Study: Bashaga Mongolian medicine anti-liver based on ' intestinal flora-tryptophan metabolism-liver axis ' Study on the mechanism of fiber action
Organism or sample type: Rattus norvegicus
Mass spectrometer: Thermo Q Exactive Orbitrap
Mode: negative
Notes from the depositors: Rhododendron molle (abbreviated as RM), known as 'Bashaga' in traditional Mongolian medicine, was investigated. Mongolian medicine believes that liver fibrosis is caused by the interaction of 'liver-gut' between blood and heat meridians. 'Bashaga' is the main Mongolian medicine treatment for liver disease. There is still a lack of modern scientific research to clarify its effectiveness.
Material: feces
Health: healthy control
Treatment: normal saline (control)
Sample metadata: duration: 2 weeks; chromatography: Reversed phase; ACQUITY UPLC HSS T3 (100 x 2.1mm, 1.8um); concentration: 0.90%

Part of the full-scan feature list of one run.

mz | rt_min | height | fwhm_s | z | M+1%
565.0807 | 7.87 | 4.7e4 | 15 | - | -
552.0591 | 7.87 | 4.6e4 | 9 | - | -
134.8960 | 7.87 | 2.5e4 | 26 | - | -
492.1097 | 7.87 | 2.3e4 | 26 | - | -
533.1438 | 7.87 | 2.3e4 | 15 | - | -
506.3571 | 7.87 | 2.2e4 | 17 | - | -
561.3276 | 7.91 | 3.9e5 | 9 | - | -
493.3020 | 7.91 | 3.0e5 | 9 | - | -
405.3011 | 7.91 | 2.0e5 | 13 | 1 | 37
524.3358 | 7.91 | 1.5e5 | 9 | - | -
247.1702 | 7.91 | 1.5e5 | 7 | - | -
526.3515 | 7.91 | 1.4e5 | 9 | - | -
265.2173 | 7.91 | 1.2e5 | 20 | - | -
339.2540 | 7.91 | 1.1e5 | 9 | - | -
213.8826 | 7.91 | 1.1e5 | 141 | - | -
549.3199 | 7.91 | 1.1e5 | 35 | - | -
385.2376 | 7.91 | 9.7e4 | 7 | - | -
476.1465 | 7.91 | 9.2e4 | 9 | - | -
550.0599 | 7.91 | 9.0e4 | 9 | - | -
557.2732 | 7.91 | 8.8e4 | 13 | - | -
159.8859 | 7.91 | 7.7e4 | 122 | - | -
463.3430 | 7.91 | 7.3e4 | 26 | - | -
177.8439 | 7.91 | 7.1e4 | 22 | - | -
128.8768 | 7.91 | 4.9e4 | 102 | - | -
421.2965 | 7.91 | 3.9e4 | 17 | - | -
129.0545 | 7.91 | 3.3e4 | 15 | - | -
399.2541 | 7.94 | 1.5e5 | 7 | - | -
454.0539 | 7.94 | 8.8e4 | 7 | - | -
456.0510 | 7.94 | 6.2e4 | 9 | - | -
321.2436 | 7.94 | 4.3e4 | 13 | - | -
439.1424 | 7.94 | 3.5e4 | 13 | - | -
178.9229 | 7.94 | 2.5e4 | 24 | - | -
181.8380 | 7.94 | 2.4e4 | 22 | - | -
471.3479 | 7.98 | 3.0e5 | 9 | - | -
655.4785 | 7.98 | 4.9e4 | 46 | - | -
465.3043 | 7.98 | 2.4e4 | 9 | - | -
457.2960 | 8.02 | 4.9e4 | 9 | - | -
469.2587 | 8.02 | 4.2e4 | 33 | - | -
241.9109 | 8.02 | 3.0e4 | 28 | - | -
536.1322 | 8.05 | 2.8e5 | 13 | - | -
538.1292 | 8.05 | 2.3e5 | 13 | - | -
331.2313 | 8.05 | 1.6e5 | 7 | - | -
429.3008 | 8.05 | 1.2e5 | 11 | - | -
566.2195 | 8.05 | 1.2e5 | 26 | - | -
504.2186 | 8.05 | 1.1e5 | 11 | - | -
376.2574 | 8.05 | 1.0e5 | 9 | - | -
455.2112 | 8.05 | 8.7e4 | 9 | - | -
464.3153 | 8.05 | 6.4e4 | 15 | - | -
161.8836 | 8.05 | 5.6e4 | 35 | - | -
465.3202 | 8.05 | 3.8e4 | 11 | - | -
276.8678 | 8.05 | 2.9e4 | 15 | - | -
341.8364 | 8.05 | 2.7e4 | 13 | - | -
179.9213 | 8.05 | 1.3e4 | 20 | - | -
293.2123 | 8.09 | 3.1e5 | 9 | 1 | 20
485.3271 | 8.09 | 1.2e5 | 11 | - | -
473.3272 | 8.09 | 1.1e5 | 9 | - | -
968.5903 | 8.09 | 5.0e4 | 9 | - | -
549.3796 | 8.09 | 4.4e4 | 15 | - | -
530.2866 | 8.09 | 3.4e4 | 9 | - | -
282.8412 | 8.09 | 3.0e4 | 9 | - | -
287.7985 | 8.09 | 2.7e4 | 28 | - | -
279.7671 | 8.09 | 1.5e4 | 15 | - | -
656.7145 | 8.09 | 1.4e4 | 11 | - | -
601.4108 | 8.13 | 4.4e5 | 11 | 1 | 35
455.2417 | 8.13 | 3.3e5 | 13 | 1 | 19
281.1580 | 8.13 | 2.6e5 | 9 | - | -
475.3429 | 8.13 | 7.0e4 | 15 | - | -
481.2600 | 8.13 | 6.1e4 | 20 | - | -
229.8738 | 8.13 | 5.7e4 | 44 | - | -
127.0137 | 8.13 | 3.8e4 | 17 | - | -
123.0075 | 8.13 | 3.6e4 | 20 | - | -
198.9037 | 8.13 | 3.4e4 | 41 | - | -
479.2815 | 8.13 | 2.9e4 | 30 | - | -
322.8508 | 8.13 | 2.7e4 | 22 | - | -
567.3537 | 8.16 | 4.0e5 | 11 | 1 | 27
277.1445 | 8.16 | 1.1e5 | 15 | - | -
451.3431 | 8.16 | 1.0e5 | 11 | - | -
461.3638 | 8.16 | 7.8e4 | 20 | - | -
498.2908 | 8.16 | 7.3e4 | 20 | - | -
709.4005 | 8.16 | 4.6e4 | 17 | - | -
714.3826 | 8.16 | 4.5e4 | 13 | - | -
173.8624 | 8.16 | 3.8e4 | 26 | - | -
190.8580 | 8.16 | 3.3e4 | 41 | - | -
329.2155 | 8.20 | 1.2e5 | 20 | - | -
188.9324 | 8.20 | 1.0e5 | 115 | - | -
249.8918 | 8.20 | 6.7e4 | 102 | - | -
499.3643 | 8.20 | 6.1e4 | 9 | - | -
511.3085 | 8.20 | 5.1e4 | 24 | - | -
595.2369 | 8.23 | 4.3e5 | 9 | 1 | 33
475.3277 | 8.23 | 4.2e5 | 7 | 1 | 31
102.9475 | 8.23 | 3.4e5 | 95 | - | -
578.2468 | 8.23 | 1.9e5 | 9 | - | -
622.2558 | 8.23 | 1.8e5 | 9 | - | -
608.1887 | 8.23 | 1.6e5 | 9 | - | -
337.2386 | 8.23 | 1.5e5 | 11 | - | -
605.2655 | 8.23 | 1.3e5 | 9 | - | -
554.3463 | 8.23 | 1.3e5 | 9 | - | -
631.2137 | 8.23 | 1.3e5 | 9 | - | -
483.3120 | 8.23 | 1.2e5 | 7 | - | -
592.3619 | 8.23 | 1.2e5 | 13 | - | -
470.3121 | 8.23 | 7.4e4 | 11 | - | -
572.2114 | 8.23 | 7.2e4 | 9 | - | -
185.9255 | 8.23 | 3.5e4 | 17 | - | -
203.8553 | 8.23 | 2.6e4 | 17 | - | -
321.8721 | 8.23 | 2.4e4 | 17 | - | -
401.2698 | 8.27 | 2.6e5 | 7 | - | -
136.9087 | 8.27 | 1.0e5 | 269 | - | -
576.2030 | 8.27 | 6.6e4 | 11 | - | -
499.2685 | 8.27 | 5.8e4 | 11 | - | -
495.2788 | 8.27 | 4.0e4 | 11 | - | -
197.9017 | 8.27 | 4.0e4 | 20 | - | -
476.7761 | 8.27 | 3.9e4 | 28 | - | -
337.8610 | 8.27 | 3.8e4 | 41 | - | -
326.8465 | 8.27 | 3.7e4 | 37 | - | -
610.3383 | 8.31 | 3.7e5 | 9 | 1 | 32
621.4369 | 8.31 | 2.0e5 | 35 | 1 | 44
180.8988 | 8.31 | 1.6e5 | 124 | - | -
242.8873 | 8.31 | 1.5e5 | 48 | - | -
627.3282 | 8.31 | 1.1e5 | 9 | - | -
252.9161 | 8.31 | 1.0e5 | 50 | - | -
552.3681 | 8.31 | 7.6e4 | 11 | - | -
521.2942 | 8.31 | 7.6e4 | 13 | - | -
586.3149 | 8.31 | 6.0e4 | 11 | - | -
265.1481 | 8.31 | 4.6e4 | 13 | - | -
145.9298 | 8.31 | 4.6e4 | 13 | - | -
482.7895 | 8.31 | 4.3e4 | 24 | - | -
224.9206 | 8.31 | 3.8e4 | 26 | - | -
375.8315 | 8.31 | 3.4e4 | 26 | - | -
171.9096 | 8.31 | 3.3e4 | 17 | - | -
261.8509 | 8.31 | 3.1e4 | 33 | - | -
205.9227 | 8.31 | 2.9e4 | 35 | - | -
305.8607 | 8.31 | 2.7e4 | 35 | - | -
361.2750 | 8.34 | 2.7e5 | 9 | - | -
625.4684 | 8.34 | 2.3e5 | 22 | 1 | 47
243.1963 | 8.34 | 1.9e5 | 13 | - | -
601.2982 | 8.34 | 7.8e4 | 9 | - | -
505.3536 | 8.34 | 6.6e4 | 65 | - | -
599.3200 | 8.34 | 6.3e4 | 17 | - | -
383.9571 | 8.34 | 3.8e4 | 37 | - | -
537.2884 | 8.34 | 3.4e4 | 9 | - | -
118.8985 | 8.34 | 3.4e4 | 24 | - | -
257.8563 | 8.34 | 2.5e4 | 15 | - | -
267.9281 | 8.34 | 1.4e4 | 17 | - | -
391.2856 | 8.38 | 3.9e5 | 11 | - | -
674.3363 | 8.38 | 2.9e5 | 13 | 1 | 41
452.2783 | 8.38 | 2.4e5 | 9 | - | -
455.3169 | 8.38 | 2.3e5 | 9 | - | -
525.3213 | 8.38 | 1.3e5 | 9 | - | -
257.2122 | 8.38 | 1.0e5 | 9 | - | -
325.1843 | 8.38 | 9.9e4 | 195 | - | -
389.2698 | 8.38 | 8.7e4 | 9 | - | -
447.3116 | 8.38 | 4.8e4 | 20 | - | -
461.3273 | 8.38 | 4.6e4 | 24 | - | -
299.7303 | 8.38 | 4.3e4 | 43 | - | -
332.1741 | 8.38 | 3.6e4 | 20 | - | -
174.8631 | 8.38 | 3.5e4 | 52 | - | -
129.0545 | 8.38 | 3.1e4 | 30 | - | -
595.2888 | 8.42 | 2.6e5 | 13 | 1 | 39
545.3328 | 8.42 | 2.1e5 | 9 | - | -
127.8691 | 8.42 | 2.1e5 | 48 | - | -
209.8332 | 8.42 | 1.3e5 | 48 | - | -
163.8460 | 8.42 | 1.1e5 | 50 | - | -
297.7332 | 8.42 | 1.1e5 | 52 | - | -
295.7361 | 8.42 | 9.5e4 | 35 | - | -
524.3076 | 8.42 | 7.3e4 | 11 | - | -
231.9432 | 8.42 | 4.5e4 | 70 | - | -
404.8461 | 8.42 | 4.5e4 | 44 | - | -
125.8978 | 8.42 | 4.4e4 | 26 | - | -
391.9186 | 8.42 | 4.3e4 | 30 | - | -
144.8719 | 8.42 | 4.1e4 | 26 | - | -
165.8430 | 8.42 | 3.9e4 | 72 | - | -
227.9346 | 8.42 | 3.8e4 | 33 | - | -
461.3122 | 8.42 | 3.8e4 | 11 | - | -
231.8822 | 8.42 | 2.8e4 | 28 | - | -
177.0913 | 8.42 | 2.7e4 | 20 | - | -
214.8745 | 8.42 | 2.5e4 | 31 | - | -
163.0027 | 8.42 | 2.2e4 | 17 | - | -
253.8428 | 8.42 | 1.9e4 | 17 | - | -
349.2748 | 8.45 | 3.8e5 | 7 | - | -
146.9225 | 8.45 | 1.8e5 | 161 | - | -
450.2685 | 8.45 | 1.2e5 | 9 | - | -
246.8638 | 8.45 | 8.1e4 | 48 | - | -
305.1759 | 8.45 | 5.9e4 | 17 | - | -
227.8940 | 8.45 | 5.1e4 | 33 | - | -
187.8726 | 8.45 | 4.0e4 | 26 | - | -
340.8543 | 8.45 | 3.9e4 | 35 | - | -
165.8935 | 8.45 | 3.1e4 | 37 | - | -
533.2578 | 8.49 | 4.0e5 | 11 | 1 | 32
477.1947 | 8.49 | 3.2e5 | 9 | - | -
502.1351 | 8.49 | 2.2e5 | 9 | - | -
450.2990 | 8.49 | 1.8e5 | 9 | - | -
554.3181 | 8.49 | 1.8e5 | 11 | - | -
504.1317 | 8.49 | 1.3e5 | 9 | - | -
527.3036 | 8.49 | 1.0e5 | 24 | - | -
463.3795 | 8.49 | 6.3e4 | 24 | - | -
229.9157 | 8.49 | 5.1e4 | 61 | - | -
465.3040 | 8.49 | 3.8e4 | 37 | - | -
223.8391 | 8.49 | 3.3e4 | 37 | - | -
760.5172 | 8.49 | 3.2e4 | 13 | - | -
102.9320 | 8.49 | 3.1e4 | 33 | - | -
